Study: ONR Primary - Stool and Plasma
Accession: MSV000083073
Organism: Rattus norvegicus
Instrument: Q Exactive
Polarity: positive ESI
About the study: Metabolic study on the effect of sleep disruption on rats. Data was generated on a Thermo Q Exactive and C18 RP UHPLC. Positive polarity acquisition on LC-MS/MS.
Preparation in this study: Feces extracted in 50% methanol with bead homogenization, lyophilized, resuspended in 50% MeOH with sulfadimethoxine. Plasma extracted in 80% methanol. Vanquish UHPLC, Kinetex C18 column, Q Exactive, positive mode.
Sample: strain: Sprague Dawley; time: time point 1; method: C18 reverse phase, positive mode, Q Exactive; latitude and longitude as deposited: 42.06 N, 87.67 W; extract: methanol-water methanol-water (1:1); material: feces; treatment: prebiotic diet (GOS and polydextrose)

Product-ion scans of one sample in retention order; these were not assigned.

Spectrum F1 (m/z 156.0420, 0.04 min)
# peak_mz RA
156.0421 100.00
113.9640 46.78
131.9743 32.23
72.9378 32.13
90.9482 15.77
74.0972 13.01
130.0629 12.08
108.9585 4.86
115.9640 4.04
133.9740 3.23
128.9510 3.07
146.9613 2.98
74.9382 2.38
104.0247 2.09
103.0060 2.00
73.9379 1.87

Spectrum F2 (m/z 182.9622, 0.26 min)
# peak_mz RA
162.9937 100.00
134.9989 81.05
153.0094 63.57
163.9945 11.71
135.9996 10.10
172.9770 10.05
154.0101 6.91
123.0918 6.12
116.9884 5.93
144.9831 5.86
87.0446 4.68
70.0658 4.53
96.0447 4.52
105.0036 3.99
84.0812 3.56
136.0757 3.36
109.0761 2.63
158.0152 2.58
176.0250 2.30
158.9719 2.29
176.9823 2.22

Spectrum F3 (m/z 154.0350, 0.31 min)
# peak_mz RA
131.0190 100.00
154.0350 43.63
149.0295 27.61
100.0247 16.86
113.0085 8.67
132.0199 8.01
118.0351 7.19
103.0244 3.70
136.0505 2.91
126.0776 2.73
136.0240 2.54
110.0352 2.48
82.0143 2.40
130.0168 2.23
150.0306 2.03

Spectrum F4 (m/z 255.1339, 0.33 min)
# peak_mz RA
84.0813 100.00
255.1329 82.81
126.0551 40.04
130.0864 30.03
122.0715 20.34
110.0714 11.40
70.0658 10.74
210.1099 8.85
237.1221 6.84
101.0602 6.61
86.0970 6.22
155.0816 6.12
81.0451 5.88
192.1005 5.74
156.0764 5.41
123.0556 5.25
124.0394 4.64
227.0154 4.53
128.0703 4.10
165.1012 3.98
170.9897 3.95
138.0540 3.88
236.1014 3.86
55.0549 3.76
238.1065 3.70
72.0811 3.45
110.0599 3.39
146.0707 3.30

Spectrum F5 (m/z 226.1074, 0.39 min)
# peak_mz RA
126.0551 100.00
226.1062 80.96
84.0813 79.30
101.0601 57.28
108.0447 40.84
55.0550 29.59
83.0497 14.29
179.1178 12.66
208.0948 12.30
209.1283 11.38
70.0658 9.61
96.0448 9.11
82.0657 7.71
116.0707 6.55
59.0499 5.84
125.0709 5.46
110.0716 5.18
140.0341 4.84
182.0807 4.51
130.0862 4.39
180.1004 3.82
181.1335 3.32
84.0450 3.26
207.1120 3.20
127.0585 2.97
98.0605 2.93
85.0653 2.77
80.0500 2.72

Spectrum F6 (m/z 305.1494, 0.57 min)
# peak_mz RA
305.1475 100.00
84.0814 71.29
187.0866 42.70
101.0601 38.09
130.0862 26.42
55.0551 22.17
70.0658 22.11
86.0969 18.60
147.1128 15.12
205.0975 12.57
83.0498 11.44
288.1015 10.61
129.1023 8.81
89.0425 8.72
209.1276 8.61
116.0707 6.15
72.0815 6.14
102.0556 5.99
81.0338 5.96
201.1226 4.98
214.0644 4.70
175.1192 4.68
270.0918 4.60
125.0713 4.44
149.0589 4.34
128.0706 4.12
287.1420 4.12
126.0555 4.07

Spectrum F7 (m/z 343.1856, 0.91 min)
# peak_mz RA
343.1862 100.00
84.0814 16.11
70.0658 14.00
86.0969 9.46
284.1386 7.17
231.9310 6.92
72.0815 6.34
193.9315 6.26
79.0103 5.79
63.9751 4.97
78.0275 4.87
75.0988 4.70

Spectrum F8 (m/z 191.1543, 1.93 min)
# peak_mz RA
146.0600 100.00
191.1542 81.74
84.0814 4.88
163.0582 4.28
162.0547 3.86
146.0962 3.80
164.1072 2.94
146.0205 2.06

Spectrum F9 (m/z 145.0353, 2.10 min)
# peak_mz RA
122.0193 100.00
84.9602 10.47
97.0080 8.73
118.0653 4.74
145.0350 4.03
102.9704 3.32
121.9663 3.22
104.0086 2.16
123.0227 2.15

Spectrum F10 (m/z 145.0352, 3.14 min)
# peak_mz RA
122.0194 100.00
84.9603 8.64
97.0078 7.26
121.9661 5.00
145.0351 4.88
102.9705 3.24
117.0703 3.18
105.0703 2.17

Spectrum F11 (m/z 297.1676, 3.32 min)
# peak_mz RA
297.1652 100.00
279.1572 15.05
178.1226 12.12
84.0814 11.53
122.0602 10.25
101.0600 7.39
196.1331 7.17
166.0501 6.95
70.0658 5.42
265.0847 5.29
86.0972 5.16
140.0705 5.01
120.0811 4.50
80.9830 4.26
116.1538 4.20

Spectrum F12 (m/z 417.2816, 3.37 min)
# peak_mz RA
417.2775 100.00
399.3212 24.76
72.0813 21.00
86.0968 18.43
70.0658 16.60
84.0813 15.00
372.1913 10.17
128.0710 8.05
204.2074 7.10
116.0714 6.94

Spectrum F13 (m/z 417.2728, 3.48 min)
# peak_mz RA
417.2748 100.00
72.0816 8.25
70.0658 6.90
84.0818 5.90
144.0810 4.90
148.0748 4.75

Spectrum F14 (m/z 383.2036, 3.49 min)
# peak_mz RA
383.2034 100.00
84.0814 10.33
70.0658 8.08
86.0968 4.86
116.0707 4.25
170.1192 3.79
174.0865 3.64
72.0813 3.23
139.8495 3.22

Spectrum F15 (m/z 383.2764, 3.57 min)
# peak_mz RA
383.2770 100.00
309.0862 18.98
84.0813 13.07
337.0807 11.79
70.0658 6.87
226.0789 6.09
107.0502 5.97
130.0861 5.92
86.0971 5.90
121.0542 5.15
73.9744 4.90

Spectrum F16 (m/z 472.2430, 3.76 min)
# peak_mz RA
180.1019 100.00
347.1602 28.42
303.1703 26.46
181.1050 7.06
124.0759 5.16
168.0654 4.95
472.2441 4.71
70.0657 3.81
86.0974 3.72
304.1713 3.42
131.0700 3.03
59.0499 2.91
116.0707 2.88
348.1617 2.71
166.0870 2.65
120.0807 2.62
84.0810 2.60
457.2474 2.49

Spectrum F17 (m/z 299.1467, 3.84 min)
# peak_mz RA
299.1457 100.00
84.0815 11.79
119.0859 8.55
133.1008 8.09
70.0660 7.97
81.0704 7.23
68.8851 6.82
53.9999 5.96

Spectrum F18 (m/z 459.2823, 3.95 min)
# peak_mz RA
459.2842 100.00
84.0813 11.93
86.0968 9.13
110.8990 8.10
389.9270 7.54
397.9681 7.34
295.7148 6.90
441.0582 6.30
53.9292 5.23

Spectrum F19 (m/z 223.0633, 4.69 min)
# peak_mz RA
223.0638 100.00
176.9812 13.39
164.9013 11.79
95.0860 11.35
91.0578 11.04
107.0861 10.88
167.2108 9.78
211.1039 9.49

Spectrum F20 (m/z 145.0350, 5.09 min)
# peak_mz RA
122.0194 100.00
84.9603 16.25
121.9665 11.29
97.0079 6.55
102.9706 5.29
145.0359 4.31
117.0703 3.32
62.9298 2.11

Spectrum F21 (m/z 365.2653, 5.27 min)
# peak_mz RA
365.2669 100.00
361.1682 8.62
194.0662 7.72
241.7309 7.50
168.9194 6.95
131.9942 6.47

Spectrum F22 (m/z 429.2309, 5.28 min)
# peak_mz RA
429.2293 100.00
107.0856 61.38
159.1176 44.34
50.9187 27.91

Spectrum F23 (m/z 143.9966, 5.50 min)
# peak_mz RA
84.9603 100.00
122.0194 92.38
79.0185 57.08
88.0237 47.27
102.9706 27.47
121.9664 17.88
120.9809 12.94
97.0081 11.36
56.9655 10.53
120.0237 10.16
70.0133 7.51
134.0125 5.35
97.0288 3.34
125.9856 2.84
116.0022 2.36
62.9297 2.12
100.1122 2.04

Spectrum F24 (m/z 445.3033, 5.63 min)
# peak_mz RA
445.3027 100.00
85.0290 16.59
314.2030 7.21
236.2342 7.02
188.0726 6.88
134.9890 6.79

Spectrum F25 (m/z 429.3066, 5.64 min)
# peak_mz RA
429.3056 100.00
81.0705 20.13
161.1322 16.70
133.1016 12.24
135.1171 11.81
121.1019 11.52
95.0860 11.12
107.0858 10.71
375.7994 10.08
109.1015 9.97
149.1330 9.88
147.1168 9.72
215.1790 9.53
385.3127 8.98
289.9265 8.37
163.1485 8.31
105.0692 6.80
59.9655 5.84

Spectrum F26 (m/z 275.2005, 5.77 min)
# peak_mz RA
275.2005 100.00
147.1168 27.14
257.1895 26.88
119.0857 25.86
133.1012 25.81
88.0763 24.55
95.0858 22.33
135.1168 20.36
81.0706 19.39
106.0866 18.70
70.0658 17.64
161.1327 17.36
256.2643 15.25
107.0858 15.12
109.1012 15.01
215.1795 15.00
239.1793 14.49
271.1212 13.61
149.0969 13.43
99.0449 10.52
101.0600 8.40
76.9830 6.80

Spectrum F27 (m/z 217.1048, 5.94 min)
# peak_mz RA
217.1045 100.00
157.0264 15.30
108.9628 6.60
169.0026 6.29
165.9744 6.22

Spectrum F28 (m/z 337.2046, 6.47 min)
# peak_mz RA
337.2048 100.00
319.1948 46.31
56.9656 3.08
68.9822 3.02

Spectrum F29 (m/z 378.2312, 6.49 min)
# peak_mz RA
337.2048 100.00
355.2157 79.35
319.1945 47.80
338.2090 9.56
356.2192 9.28
378.2332 6.65
320.1986 4.38
373.2255 3.05

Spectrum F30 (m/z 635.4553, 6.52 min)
# peak_mz RA
355.2157 100.00
337.2049 98.78
319.1943 28.39
356.2194 8.36
338.2083 8.03
378.2315 7.86
320.1983 3.49
243.0908 2.89
635.4551 2.74

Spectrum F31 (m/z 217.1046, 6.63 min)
# peak_mz RA
217.1048 100.00
121.1013 13.12
147.1169 9.99
157.0261 9.54
133.1015 9.33
81.0706 8.51
161.1326 8.38
135.1166 7.90
95.0859 7.62
119.0864 4.97
105.0701 4.81
107.0863 4.64
93.0699 4.59
83.0865 4.30
177.8752 4.26
91.0547 4.19
63.0051 3.59

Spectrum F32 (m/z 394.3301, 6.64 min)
# peak_mz RA
86.0970 100.00
132.1020 80.62
394.3278 50.00
280.0754 6.01
345.8727 5.83

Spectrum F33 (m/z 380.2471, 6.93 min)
# peak_mz RA
339.2207 100.00
357.2312 52.00
321.2095 35.08
340.2209 6.76
358.2350 6.44
380.2481 5.61
375.2438 5.47
375.4606 3.94
135.1170 3.61
55.0821 2.53
75.8840 2.45

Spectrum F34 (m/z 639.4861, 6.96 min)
# peak_mz RA
339.2206 100.00
357.2312 79.39
321.2098 32.28
375.2411 10.40
340.2234 8.31
639.4876 7.97
358.2346 6.83
380.2471 4.88
322.2145 3.76

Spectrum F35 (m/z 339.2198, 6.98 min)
# peak_mz RA
339.2204 100.00
321.2097 31.91
56.9656 3.70
219.0215 3.70
240.8841 3.10

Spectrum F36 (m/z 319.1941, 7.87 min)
# peak_mz RA
319.1941 100.00
56.9655 14.47
87.0740 5.72
63.8937 5.04

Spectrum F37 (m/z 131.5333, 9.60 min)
# peak_mz RA
97.0100 100.00
88.0048 93.16
115.9643 26.49
89.0025 22.62
98.0077 19.14
106.0152 8.41
111.0202 7.25
116.9723 6.59
62.9297 5.97
117.9595 5.47
100.0142 5.16
121.9663 3.98
107.0131 3.06
78.9993 2.39

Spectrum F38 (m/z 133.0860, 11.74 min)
# peak_mz RA
89.0603 100.00
64.9280 42.85
123.9646 36.16
98.0078 35.79
89.0024 31.88
117.9601 10.33
90.0012 7.28
62.9298 6.02
105.9543 5.72
86.0973 4.63
83.9876 4.61
79.9971 4.60
95.8917 4.32
69.0929 4.24

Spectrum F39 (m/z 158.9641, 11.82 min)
# peak_mz RA
90.9772 100.00
